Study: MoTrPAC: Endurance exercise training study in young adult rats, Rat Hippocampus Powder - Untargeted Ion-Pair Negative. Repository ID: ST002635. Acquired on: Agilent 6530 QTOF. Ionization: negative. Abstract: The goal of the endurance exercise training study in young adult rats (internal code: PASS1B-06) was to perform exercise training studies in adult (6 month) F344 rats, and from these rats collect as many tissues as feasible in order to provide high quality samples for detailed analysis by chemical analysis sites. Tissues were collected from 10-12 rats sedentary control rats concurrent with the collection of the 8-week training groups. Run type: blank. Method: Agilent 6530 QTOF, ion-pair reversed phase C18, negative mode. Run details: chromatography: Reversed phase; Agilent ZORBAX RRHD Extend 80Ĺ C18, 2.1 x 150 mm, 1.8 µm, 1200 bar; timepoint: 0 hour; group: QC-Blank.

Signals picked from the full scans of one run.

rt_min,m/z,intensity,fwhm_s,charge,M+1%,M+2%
1.07,863.043,1.4e4,5,1,31,-
1.07,1119.002,1.4e4,6,1,37,-
1.07,617.042,1.0e4,6,1,26,-
1.07,1153.030,7.5e3,5,-,-,-
1.07,1018.969,7.0e3,7,-,-,-
1.07,982.008,5.5e3,5,-,-,-
1.07,975.020,4.4e3,5,-,-,-
1.07,1160.012,4.1e3,4,-,-,-
1.07,1122.007,3.9e3,5,-,-,-
1.07,453.042,3.8e3,6,-,-,-
1.07,497.045,3.6e3,6,-,-,-
1.07,811.030,3.6e3,5,-,-,-
1.07,620.005,3.5e3,6,-,-,-
1.07,1137.998,3.1e3,6,-,-,-
1.07,1154.491,3.0e3,5,-,-,-
1.07,1023.511,3.0e3,5,-,-,-
1.07,729.031,3.0e3,6,-,-,-
1.07,1078.012,2.7e3,4,-,-,-
1.07,907.994,2.4e3,6,-,-,-
1.09,1003.005,6.4e4,6,1,26,10
1.09,839.004,6.3e4,6,1,28,-
1.09,757.004,6.2e4,6,1,21,7
1.09,743.045,1.2e4,6,1,29,-
1.09,661.046,8.8e3,6,1,26,-
1.09,1069.028,5.6e3,4,-,-,-
1.09,866.006,5.5e3,5,1,84,-
1.09,987.028,5.1e3,5,-,-,-
1.09,823.029,5.1e3,6,-,-,-
1.09,905.029,5.1e3,6,-,-,-
1.09,702.005,4.5e3,6,-,-,-
1.09,874.004,4.4e3,6,-,-,-
1.09,1134.978,4.3e3,6,-,-,-
1.09,1040.992,3.3e3,10,-,-,-
1.09,1019.986,3.0e3,6,-,-,-
1.09,1092.983,2.9e3,6,-,-,-
1.09,902.979,2.7e3,11,-,-,-
1.09,970.978,2.7e3,7,-,-,-
1.09,958.003,2.5e3,8,-,-,-
1.09,636.011,2.5e3,9,-,-,-
1.09,1164.982,2.5e3,7,-,-,-
1.09,1144.982,2.4e3,9,-,-,-
1.09,1024.994,2.4e3,8,-,-,-
1.09,1010.984,2.3e3,4,-,-,-
1.09,1082.003,2.3e3,6,-,-,-
1.09,1196.486,2.1e3,5,-,-,-
1.10,675.003,5.6e4,6,-,-,-
1.10,593.003,4.3e4,6,-,-,-
1.10,511.002,2.6e4,6,-,-,-
1.10,890.975,1.0e4,9,-,-,-
1.10,808.973,1.0e4,9,-,-,-
1.10,972.975,9.4e3,8,-,-,-
1.10,1054.977,7.1e3,9,1,46,-
1.10,824.989,6.8e3,6,1,31,-
1.10,974.974,5.8e3,10,-,-,-
1.10,810.971,5.4e3,10,-,-,-
1.10,728.970,4.9e3,7,-,-,-
1.10,892.970,4.5e3,9,-,-,-
1.10,1014.970,4.5e3,5,-,-,-
1.10,1072.995,4.2e3,8,-,-,-
1.10,1079.990,3.9e3,6,-,-,-
1.10,741.031,3.8e3,6,-,-,-
1.10,1087.990,3.5e3,6,1,60,-
1.10,659.029,3.4e3,6,-,-,-
1.10,1122.972,3.3e3,9,-,-,-
1.10,806.972,3.1e3,8,-,-,-
1.10,978.966,3.1e3,7,-,-,-
1.10,888.973,3.1e3,8,-,-,-
1.10,677.012,2.9e3,8,-,-,-
1.10,1082.983,2.9e3,7,-,-,-
1.10,1106.995,2.7e3,8,-,-,-
1.10,642.971,2.6e3,9,-,-,-
1.10,858.998,2.6e3,7,-,-,-
1.10,724.974,2.6e3,8,-,-,-
1.10,1156.983,2.5e3,11,-,-,-
1.10,1066.987,2.4e3,10,-,-,-
1.10,969.981,2.3e3,6,-,-,-
1.10,814.964,2.1e3,9,-,-,-
1.12,1038.987,8.7e3,6,-,-,-
1.12,646.972,4.7e3,8,-,-,-
1.12,934.972,4.0e3,4,-,-,-
1.12,982.992,2.5e3,6,-,-,-
1.12,732.963,2.3e3,5,-,-,-
1.12,841.997,2.1e3,8,-,-,-
1.14,841.008,6.8e3,9,-,-,-
1.14,686.979,5.5e3,7,-,-,-
1.14,916.988,5.2e3,4,-,-,-
1.14,998.990,5.0e3,10,1,38,-
1.14,834.988,4.5e3,5,-,-,-
1.14,752.987,3.2e3,5,-,-,-
1.14,908.999,3.1e3,10,-,-,-
1.14,876.985,2.5e3,10,-,-,-
1.14,958.990,2.3e3,10,-,-,-
1.15,505.001,8.7e3,4,-,-,-
1.15,792.998,7.7e3,6,-,-,-
1.15,604.976,6.2e3,6,-,-,-
1.15,628.994,5.7e3,5,-,-,-
1.15,828.965,3.0e3,3,-,-,-
1.15,762.964,2.6e3,3,-,-,-
1.15,1037.932,2.5e3,9,-,-,-
1.15,621.000,2.5e3,3,-,-,-
1.15,217.004,2.3e3,5,-,-,-
1.17,422.998,4.5e3,4,-,-,-
1.17,680.964,2.2e3,4,-,-,-
1.17,662.989,2.2e3,4,-,-,-
1.19,116.929,3.1e3,6,-,-,-
1.24,150.079,3.4e3,5,-,-,-
1.39,160.936,4.1e3,11,-,-,-
1.72,598.957,2.8e3,35,-,-,-
1.77,422.998,3.2e3,32,-,-,-
1.88,558.967,2.7e3,44,-,-,-
1.93,505.000,2.7e3,42,-,-,-
1.93,592.938,2.2e3,44,-,-,-
1.95,516.954,3.4e3,37,1,18,-
1.98,621.001,4.1e3,26,-,-,-
1.98,480.985,3.9e3,40,-,-,-
1.98,456.995,3.7e3,24,-,-,-
1.98,498.983,3.3e3,41,-,-,-
1.98,299.007,2.3e3,23,-,-,-
2.00,556.971,5.7e3,47,-,-,-
2.00,381.010,2.9e3,46,-,-,-
2.00,714.959,2.5e3,63,-,-,-
2.00,662.988,2.3e3,32,-,-,-
2.00,640.969,2.3e3,44,-,-,-
2.00,616.921,2.2e3,32,-,-,-
2.02,545.016,4.4e3,32,-,-,-
2.02,474.968,3.5e3,68,-,-,-
2.03,463.013,5.7e3,43,-,-,-
2.03,580.986,3.1e3,38,-,-,-
2.03,720.975,2.7e3,34,1,36,55
2.03,574.952,2.4e3,73,-,-,-
2.03,532.919,2.2e3,38,-,-,-
2.05,703.004,2.1e3,38,-,-,-
2.07,562.987,2.6e3,31,-,-,-
2.07,632.956,2.5e3,27,-,-,-
2.07,614.921,2.4e3,33,-,-,-
2.08,538.998,4.6e3,43,-,-,-
2.08,627.019,2.5e3,29,-,-,-
2.10,638.973,4.2e3,46,-,-,-
2.13,374.992,2.8e3,44,-,-,-
2.20,552.060,2.4e3,9,-,-,-
2.27,217.003,3.9e3,60,-,-,-
2.28,216.854,4.0e3,59,-,-,-
2.33,476.076,2.5e3,23,-,-,-
2.33,622.110,2.1e3,24,-,-,-
2.35,116.929,8.2e3,54,-,-,-
2.35,458.103,5.0e3,20,-,-,-
2.35,540.106,4.0e3,21,1,21,-
2.35,535.196,2.9e3,8,-,-,-
2.35,453.194,2.8e3,9,-,-,-
2.35,616.091,2.5e3,21,-,-,-
2.37,376.100,3.1e3,11,-,-,-
2.37,617.200,2.4e3,8,-,-,-
2.38,534.089,3.0e3,11,-,-,-
2.38,558.078,2.4e3,13,-,-,-
2.38,452.086,2.3e3,19,-,-,-
2.40,130.945,3.2e3,11,-,-,-
2.40,634.064,2.9e3,22,-,-,-
2.40,141.017,2.4e3,14,-,-,-
2.40,698.093,2.1e3,20,-,-,-
2.43,716.066,2.5e3,20,-,-,-
2.45,381.009,2.3e3,14,-,-,-
2.57,656.953,2.1e3,33,-,-,-
3.43,980.016,5.5e4,8,1,22,5
3.43,1037.931,1.2e4,8,1,27,11
3.43,1079.941,4.2e3,8,1,27,-
3.43,955.971,3.8e3,4,-,-,-
3.43,982.991,2.5e3,7,-,-,-
3.43,965.997,2.2e3,7,-,-,-
3.45,1051.945,2.5e3,9,1,33,-
3.50,159.940,2.1e3,27,-,-,-
4.61,159.940,2.2e3,16,-,-,-
4.89,529.923,2.5e3,61,-,-,-
4.94,511.952,2.2e3,39,-,-,-
5.48,158.939,1.1e4,159,-,-,-
5.88,102.976,7.6e3,21,-,-,-
5.88,310.203,3.8e3,5,-,-,-
5.88,234.976,3.4e3,6,-,-,-
5.88,132.924,2.8e3,6,-,-,-
5.99,116.929,3.5e4,5,-,-,-
5.99,130.944,1.6e4,5,-,-,-
5.99,346.296,1.2e4,4,1,22,-
5.99,59.015,8.4e3,6,-,-,-
5.99,368.153,5.5e3,5,1,29,-
5.99,132.924,5.5e3,5,-,-,-
5.99,462.126,4.8e3,5,-,-,-
5.99,99.926,4.0e3,5,-,-,-
5.99,100.934,3.1e3,5,-,-,-
5.99,490.157,2.8e3,3,-,-,-
5.99,115.921,2.5e3,8,-,-,-
6.01,476.142,5.7e3,5,1,44,-
6.01,117.929,3.5e3,5,-,-,-
6.01,234.975,3.3e3,7,-,-,-
6.01,118.926,2.6e3,7,-,-,-
6.09,955.972,3.5e3,10,-,-,-
6.09,136.892,2.1e3,7,-,-,-
6.13,134.895,5.3e3,8,-,-,-
6.18,516.955,3.1e3,20,1,24,-
6.21,217.003,2.9e3,21,-,-,-
6.23,598.958,2.6e3,14,-,-,-
6.23,216.854,2.2e3,8,-,-,-
